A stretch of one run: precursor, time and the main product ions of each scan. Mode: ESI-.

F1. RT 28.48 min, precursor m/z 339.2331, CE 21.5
msms = {163.111: 4, 339.233: 100}

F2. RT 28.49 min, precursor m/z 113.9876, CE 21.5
msms = {57.033: 3, 59.049: 5, 68.994: 100, 69.998: 95, 73.070: 2, 85.882: 3, 97.930: 7, 113.988: 19}

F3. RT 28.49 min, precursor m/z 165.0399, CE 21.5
msms = {57.974: 2, 70.959: 12, 74.989: 3, 93.000: 2, 112.984: 2, 121.028: 17, 134.006: 6, 149.009: 100, 150.010: 3, 165.040: 78}

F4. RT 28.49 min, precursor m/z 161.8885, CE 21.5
msms = {93.937: 1, 100.924: 2, 115.919: 1, 161.890: 100}

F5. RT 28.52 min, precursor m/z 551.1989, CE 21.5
msms = {68.994: 11, 112.984: 100}

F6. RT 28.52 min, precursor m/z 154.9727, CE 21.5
msms = {58.990: 11, 60.986: 28, 68.994: 18, 101.037: 2, 112.984: 100, 154.973: 2}

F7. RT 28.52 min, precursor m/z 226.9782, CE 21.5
msms = {68.994: 10, 112.984: 100}

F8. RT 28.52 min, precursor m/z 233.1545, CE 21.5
msms = {100.924: 1, 112.984: 4, 116.920: 1, 128.949: 1, 138.999: 14, 143.849: 1, 144.951: 2, 157.883: 2, 158.893: 1, 158.929: 1, 159.893: 1, 171.919: 1, 176.941: 1, 188.941: 5, 189.918: 1, 200.865: 2, 200.939: 6, 201.940: 6, 233.154: 100}

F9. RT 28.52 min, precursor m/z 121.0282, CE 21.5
msms = {60.030: 4, 63.967: 5, 70.960: 23, 121.028: 100}

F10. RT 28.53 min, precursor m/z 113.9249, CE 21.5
msms = {59.049: 5, 68.994: 100, 69.998: 87, 97.930: 5, 113.925: 40}

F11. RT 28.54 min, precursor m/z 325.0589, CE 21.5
msms = {70.895: 1, 161.017: 1, 162.025: 30, 163.032: 16, 230.882: 1, 325.059: 100}

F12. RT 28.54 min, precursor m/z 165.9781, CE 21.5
msms = {57.974: 1, 134.005: 1, 165.978: 100}

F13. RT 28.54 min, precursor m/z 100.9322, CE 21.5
msms = {57.033: 2, 100.932: 100}

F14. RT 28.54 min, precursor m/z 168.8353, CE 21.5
msms = {71.049: 1, 83.049: 1, 97.064: 1, 125.059: 1, 125.096: 7, 134.864: 2, 151.984: 1, 168.835: 100}

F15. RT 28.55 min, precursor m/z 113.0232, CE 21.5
msms = {68.994: 100}

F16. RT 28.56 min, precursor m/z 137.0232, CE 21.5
msms = {86.889: 6, 93.033: 100, 108.020: 18, 120.930: 7, 137.023: 70}

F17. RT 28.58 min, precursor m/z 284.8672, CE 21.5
msms = {112.984: 8, 158.890: 12, 252.877: 100}

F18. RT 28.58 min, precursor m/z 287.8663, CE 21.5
msms = {112.984: 3, 161.889: 11, 255.876: 100, 287.866: 2}

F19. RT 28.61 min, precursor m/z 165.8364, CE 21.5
msms = {57.975: 5, 71.100: 9, 134.006: 8, 165.836: 100}

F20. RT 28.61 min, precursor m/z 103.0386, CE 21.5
msms = {57.033: 100, 59.049: 24, 61.987: 30, 98.118: 6, 103.039: 22}

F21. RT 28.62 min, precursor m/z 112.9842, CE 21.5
msms = {68.994: 100, 112.984: 8}

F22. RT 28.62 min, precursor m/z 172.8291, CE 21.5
msms = {59.012: 1, 76.957: 2, 78.953: 2, 85.028: 1, 100.966: 1, 111.080: 8, 112.984: 4, 127.112: 1, 128.879: 1, 129.055: 1, 129.091: 1, 129.878: 2, 155.886: 1, 156.893: 1, 172.830: 100}

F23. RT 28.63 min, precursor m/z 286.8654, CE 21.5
msms = {112.984: 15, 160.888: 12, 254.875: 100, 255.875: 4, 256.166: 2, 286.866: 3}

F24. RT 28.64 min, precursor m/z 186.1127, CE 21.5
msms = {52.943: 2, 54.075: 3, 57.974: 3, 76.981: 2, 99.925: 3, 115.920: 3, 119.044: 3, 125.096: 54, 139.888: 8, 141.904: 6, 142.897: 49, 156.892: 2, 158.892: 78, 186.113: 100}

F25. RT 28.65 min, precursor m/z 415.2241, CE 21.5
msms = {59.091: 53, 69.054: 48, 112.984: 100, 119.961: 52}

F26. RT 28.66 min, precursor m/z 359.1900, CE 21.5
msms = {100.888: 28, 112.984: 100, 126.093: 30, 188.118: 34, 190.888: 45, 210.805: 34, 233.165: 59, 264.966: 36, 295.181: 41, 356.400: 35}

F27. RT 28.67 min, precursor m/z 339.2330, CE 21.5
msms = {163.112: 4, 339.233: 100}

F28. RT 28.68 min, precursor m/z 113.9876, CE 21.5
msms = {57.033: 4, 59.049: 6, 68.994: 100, 69.998: 87, 81.898: 2, 97.930: 5, 113.988: 17}

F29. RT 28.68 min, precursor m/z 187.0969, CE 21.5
msms = {56.073: 2, 57.974: 4, 59.012: 2, 99.924: 10, 100.932: 3, 115.920: 7, 116.927: 6, 125.096: 52, 126.099: 3, 142.897: 44, 143.898: 60, 144.922: 3, 152.174: 2, 158.892: 75, 159.893: 93, 187.097: 100}

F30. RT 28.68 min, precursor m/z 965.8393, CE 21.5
msms = {156.926: 92, 175.007: 81, 243.819: 71, 257.928: 83, 394.789: 76, 618.980: 100, 624.637: 85, 639.050: 74}

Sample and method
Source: Solanum lycopersicum
MS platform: Thermo Q Exactive Plus Orbitrap
Study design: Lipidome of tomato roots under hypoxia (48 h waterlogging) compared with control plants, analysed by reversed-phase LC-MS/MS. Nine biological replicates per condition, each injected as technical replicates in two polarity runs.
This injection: extract: isopropanol/chloroform/methanol lipid extraction; treatment: control (no waterlogging); method: C30 reversed phase, negative mode; material: roots; strain: Moneymaker
Data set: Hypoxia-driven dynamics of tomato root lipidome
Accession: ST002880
